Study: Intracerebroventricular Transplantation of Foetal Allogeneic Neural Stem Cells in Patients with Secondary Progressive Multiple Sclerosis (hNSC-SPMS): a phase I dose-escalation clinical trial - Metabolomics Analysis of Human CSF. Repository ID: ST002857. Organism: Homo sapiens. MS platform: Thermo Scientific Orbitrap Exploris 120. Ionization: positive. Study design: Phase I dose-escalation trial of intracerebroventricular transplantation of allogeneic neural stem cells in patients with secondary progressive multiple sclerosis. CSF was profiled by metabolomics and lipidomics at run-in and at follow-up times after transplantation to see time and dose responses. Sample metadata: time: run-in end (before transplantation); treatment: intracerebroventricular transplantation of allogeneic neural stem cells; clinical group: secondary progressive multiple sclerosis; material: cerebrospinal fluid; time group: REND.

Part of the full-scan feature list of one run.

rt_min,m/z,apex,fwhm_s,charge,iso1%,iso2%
2.50,727.4613,4.8e4,1,-,-,-
2.51,111.0204,2.4e5,5,-,-,-
2.51,791.2495,8.9e4,3,-,-,-
2.51,110.5216,8.5e4,1,-,-,-
2.51,332.3311,5.8e4,2,-,-,-
2.51,80.9479,5.7e4,1,-,-,-
2.51,74.0964,7.3e5,6,-,-,-
2.51,487.3243,2.6e5,1,-,-,-
2.51,283.2244,1.5e5,2,-,-,-
2.51,85.0761,7.6e4,1,-,-,-
2.51,337.0750,6.6e4,3,-,-,-
2.51,130.5334,5.9e4,3,-,-,-
2.51,683.4347,5.8e4,1,-,-,-
2.52,443.2981,4.2e5,1,1,25,-
2.52,795.2043,1.5e5,4,-,-,-
2.52,428.2701,7.4e4,2,-,-,-
2.52,495.2546,7.4e4,3,-,-,-
2.52,767.1360,6.5e4,2,1,45,-
2.52,348.2875,6.3e4,2,-,-,-
2.52,105.9538,5.9e4,4,-,-,-
2.52,298.2741,7.1e5,2,1,20,-
2.52,403.2328,6.5e5,5,1,23,-
2.52,711.1296,1.9e5,2,1,64,-
2.52,331.2844,1.5e5,4,1,16,-
2.52,170.0964,9.6e4,6,-,-,-
2.52,110.5219,8.9e4,4,-,-,-
2.52,329.1596,7.7e4,4,-,-,-
2.52,639.4088,7.2e4,2,1,29,-
2.52,100.0759,6.4e4,5,-,-,-
2.52,113.9638,6.1e4,4,-,-,-
2.52,100.1123,6.0e4,5,-,-,-
2.52,448.2906,5.0e4,2,-,-,-
2.52,388.2436,4.8e4,1,-,-,-
2.52,165.1135,4.5e4,4,-,-,-
2.52,280.2635,7.1e5,1,1,17,-
2.52,399.2718,6.8e5,1,1,18,-
2.52,343.3319,1.0e5,1,-,-,-
2.52,744.8523,9.3e4,5,-,-,-
2.52,339.3007,6.4e4,1,-,-,-
2.52,594.1579,6.4e4,3,-,-,-
2.52,501.1077,5.5e4,1,-,-,-
2.52,912.1978,5.4e4,4,1,86,80
2.53,355.2456,7.1e5,1,1,19,-
2.53,449.0787,1.5e5,1,1,28,-
2.53,471.0607,1.2e5,1,-,-,-
2.53,796.2048,1.1e5,4,1,77,35
2.53,595.3822,8.8e4,1,-,-,-
2.53,539.0481,5.7e4,1,-,-,-
2.53,141.1023,5.2e4,5,-,-,-
2.53,760.8225,5.2e4,4,-,-,-
2.53,929.2247,4.9e4,4,-,-,-
2.53,80.0495,6.4e5,5,-,-,-
2.53,676.8647,8.1e4,5,-,-,-
2.53,701.1380,5.0e4,2,-,-,-
2.54,633.1506,5.5e5,4,-,-,-
2.54,782.1887,2.2e5,6,-,-,-
2.54,635.1475,2.0e5,4,1,36,18
2.54,551.3559,1.5e5,1,1,34,-
2.54,784.1871,8.5e4,4,1,41,-
2.54,474.9402,6.1e4,5,-,-,-
2.54,546.4005,5.9e4,1,-,-,-
2.54,595.1557,4.6e4,3,-,-,-
2.54,490.8697,4.6e4,4,-,-,-
2.54,170.1175,2.7e5,1,-,-,-
2.54,628.1951,1.8e5,5,1,55,37
2.54,172.1332,1.5e5,1,-,-,-
2.54,593.1582,1.3e5,3,-,-,-
2.54,194.1151,9.9e4,1,-,-,-
2.54,600.3773,9.1e4,1,2,36,-
2.54,930.2251,5.7e4,3,-,-,-
2.54,591.4082,5.5e4,1,-,-,-
2.54,635.8803,5.3e4,4,1,31,-
2.54,304.8944,5.2e4,4,-,-,-
2.54,597.8993,4.6e4,1,-,-,-
2.55,561.1109,4.7e5,2,1,47,28
2.55,507.3294,2.3e5,2,1,27,-
2.55,852.2303,1.0e5,3,1,76,55
2.55,554.1762,9.5e4,5,-,-,-
2.55,621.0777,9.0e4,3,1,48,36
2.55,651.1252,5.6e4,2,1,63,74
2.55,861.1832,4.9e4,4,-,-,-
2.55,116.1435,4.8e4,5,-,-,-
2.55,303.2530,4.3e5,1,1,18,-
2.55,285.2424,3.9e5,1,1,17,-
2.55,463.3032,3.7e5,1,1,22,-
2.55,623.0571,3.3e5,1,1,50,-
2.55,618.1017,2.5e5,1,1,60,-
2.55,346.2717,1.9e5,2,1,21,-
2.55,691.0446,1.9e5,1,1,59,-
2.55,713.0265,1.2e5,1,-,-,-
2.55,547.3821,7.7e4,1,-,-,-
2.55,934.2034,7.5e4,4,1,49,26
2.55,578.3639,6.2e4,1,2,80,-
2.55,171.1492,6.1e4,5,-,-,-
2.55,645.0388,6.1e4,1,-,-,-
2.55,575.8858,5.1e4,1,-,-,-
2.55,458.3477,5.1e4,1,-,-,-
2.56,419.2770,4.1e5,1,1,24,-
2.56,145.9855,1.9e5,6,-,-,-
2.56,711.1284,1.9e5,4,1,61,-
